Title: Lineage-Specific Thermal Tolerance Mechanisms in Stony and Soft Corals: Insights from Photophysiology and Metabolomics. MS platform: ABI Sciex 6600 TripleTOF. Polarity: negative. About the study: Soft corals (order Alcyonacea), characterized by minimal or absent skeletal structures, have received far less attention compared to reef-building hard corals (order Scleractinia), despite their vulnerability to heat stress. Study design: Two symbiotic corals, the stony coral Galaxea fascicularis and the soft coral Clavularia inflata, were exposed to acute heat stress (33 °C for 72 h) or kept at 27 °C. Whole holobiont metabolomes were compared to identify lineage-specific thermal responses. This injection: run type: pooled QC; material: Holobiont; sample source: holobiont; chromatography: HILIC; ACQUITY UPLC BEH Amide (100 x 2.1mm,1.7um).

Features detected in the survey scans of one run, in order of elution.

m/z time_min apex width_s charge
254.104 1.94 1.4e6 28 -
289.181 1.94 1.3e6 5 -
292.913 1.95 1.0e7 17 -
265.057 1.95 4.4e6 7 -
323.186 1.95 4.0e6 9 -
872.611 1.95 3.7e6 7 1
594.342 1.95 2.1e6 11 -
306.083 1.95 2.1e6 11 -
303.160 1.95 1.8e6 9 -
407.282 1.95 1.7e6 4 -
290.088 1.95 1.7e6 35 -
99.045 1.95 1.4e6 3 -
241.160 1.95 1.3e6 5 -
766.538 1.95 1.2e6 11 -
177.031 1.95 1.2e6 47 -
391.213 1.95 1.1e6 6 -
225.030 1.95 1.1e6 5 -
326.883 1.95 1.0e6 5 -
232.073 1.95 9.3e5 11 -
694.220 1.96 1.1e7 6 1
349.202 1.96 6.5e6 9 -
494.240 1.96 6.4e6 3 -
243.175 1.96 5.8e6 3 -
610.410 1.96 4.4e6 7 1
259.170 1.96 2.6e6 4 -
1088.365 1.96 2.4e6 5 -
331.191 1.96 2.0e6 11 -
97.948 1.96 1.8e6 7 -
327.218 1.96 1.8e6 5 -
538.267 1.96 1.5e6 9 -
492.224 1.96 1.5e6 4 -
330.084 1.96 1.5e6 7 -
405.152 1.96 1.3e6 5 -
131.035 1.97 1.2e7 10 -
89.024 1.97 9.6e6 13 -
160.038 1.97 8.5e6 11 1
119.976 1.97 7.9e6 14 -
79.957 1.97 7.6e6 14 -
284.045 1.97 6.7e6 12 -
292.051 1.97 6.1e6 7 -
768.600 1.97 4.8e6 7 1
269.981 1.97 3.5e6 7 -
207.051 1.97 3.2e6 9 -
367.213 1.97 2.9e6 11 -
432.109 1.97 2.8e6 9 -
637.428 1.97 2.6e6 6 1
371.110 1.97 1.6e6 14 -
533.372 1.97 1.6e6 5 -
277.068 1.97 1.5e6 9 -
224.048 1.97 1.5e6 5 -
458.276 1.97 1.4e6 13 -
341.902 1.97 1.3e6 14 -
702.273 1.97 1.2e6 6 -
295.228 1.97 1.2e6 14 -
137.999 1.97 1.2e6 4 -
438.334 1.97 1.0e6 10 -
453.352 1.97 9.8e5 5 -
351.218 1.98 1.3e7 6 1
664.428 1.98 6.9e6 5 1
83.014 1.98 6.8e6 11 -
891.293 1.98 6.4e6 6 1
355.115 1.98 4.8e6 9 -
540.283 1.98 3.5e6 8 -
234.062 1.98 2.0e6 7 -
497.149 1.98 2.0e6 6 -
211.098 1.98 1.9e6 5 -
235.057 1.98 1.8e6 8 -
245.067 1.98 1.3e6 10 -
157.015 1.98 1.2e6 9 -
437.375 1.99 6.5e6 7 1
333.207 1.99 6.3e6 12 -
464.386 1.99 6.3e6 6 1
125.024 1.99 6.1e6 12 -
830.563 1.99 5.7e6 6 1
325.202 1.99 3.4e6 7 -
259.061 1.99 3.1e6 10 -
240.088 1.99 2.4e6 15 -
596.393 1.99 2.1e6 5 -
263.114 1.99 1.9e6 13 -
353.099 1.99 1.5e6 16 -
304.069 1.99 1.3e6 10 -
105.019 1.99 1.2e6 7 -
180.067 1.99 1.1e6 25 -
189.005 1.99 9.9e5 65 -
239.071 2.00 1.3e7 7 -
256.086 2.00 1.0e7 7 -
95.014 2.00 4.9e6 12 -
365.197 2.00 4.0e6 10 -
323.099 2.00 3.2e6 10 -
177.041 2.00 3.1e6 22 -
321.171 2.00 2.3e6 9 -
197.013 2.00 1.8e6 16 -
740.569 2.00 1.8e6 5 -
186.031 2.00 1.8e6 26 -
767.264 2.00 1.5e6 22 -
234.041 2.00 1.4e6 39 -
413.158 2.00 1.3e6 20 -
208.046 2.00 1.2e6 7 -
183.048 2.00 1.1e6 7 -
431.167 2.01 1.3e7 8 1
